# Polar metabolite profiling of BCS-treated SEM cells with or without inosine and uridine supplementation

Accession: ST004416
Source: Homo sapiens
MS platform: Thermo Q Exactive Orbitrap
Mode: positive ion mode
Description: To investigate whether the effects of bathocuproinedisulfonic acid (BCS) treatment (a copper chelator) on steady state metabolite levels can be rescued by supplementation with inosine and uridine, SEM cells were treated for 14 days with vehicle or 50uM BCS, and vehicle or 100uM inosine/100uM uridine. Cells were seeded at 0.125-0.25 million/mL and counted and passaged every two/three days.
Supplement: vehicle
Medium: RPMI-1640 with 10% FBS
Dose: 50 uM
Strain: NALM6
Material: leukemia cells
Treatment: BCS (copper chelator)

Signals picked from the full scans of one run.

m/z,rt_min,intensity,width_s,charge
90.547,3.43,1.3e5,11,-
216.159,3.43,1.3e5,8,-
166.097,3.43,1.1e5,10,-
131.034,3.45,6.2e5,14,-
168.065,3.45,4.7e5,23,-
101.071,3.45,3.4e5,33,-
271.092,3.45,1.8e5,24,-
126.055,3.45,1.5e5,8,-
235.007,3.47,5.0e5,14,-
218.138,3.47,2.8e5,20,-
845.438,3.47,1.9e5,52,-
102.091,3.47,1.4e5,22,-
128.070,3.47,1.4e5,9,-
738.542,3.47,1.2e5,7,-
186.076,3.49,6.1e5,25,-
332.330,3.49,4.1e5,38,-
87.399,3.49,3.1e5,9,-
164.055,3.49,2.3e5,10,-
573.707,3.49,1.9e5,11,-
815.696,3.49,1.9e5,11,-
90.108,3.49,1.7e5,16,-
261.130,3.49,1.6e5,21,-
215.139,3.51,2.0e5,37,-
698.455,3.51,1.9e5,16,-
838.557,3.51,1.9e5,34,-
526.432,3.51,1.8e5,46,-
814.556,3.51,1.4e5,8,-
247.088,3.51,1.4e5,16,-
481.048,3.53,5.0e5,8,-
127.087,3.53,3.4e5,23,-
650.467,3.53,1.7e5,31,-
241.028,3.53,1.7e5,21,-
791.624,3.53,1.7e5,25,-
230.066,3.54,4.9e5,16,-
757.472,3.54,1.8e5,9,-
815.633,3.54,1.7e5,22,-
123.080,3.54,1.1e5,6,-
232.081,3.56,3.6e5,20,-
708.487,3.56,2.0e5,31,-
215.102,3.56,1.6e5,16,-
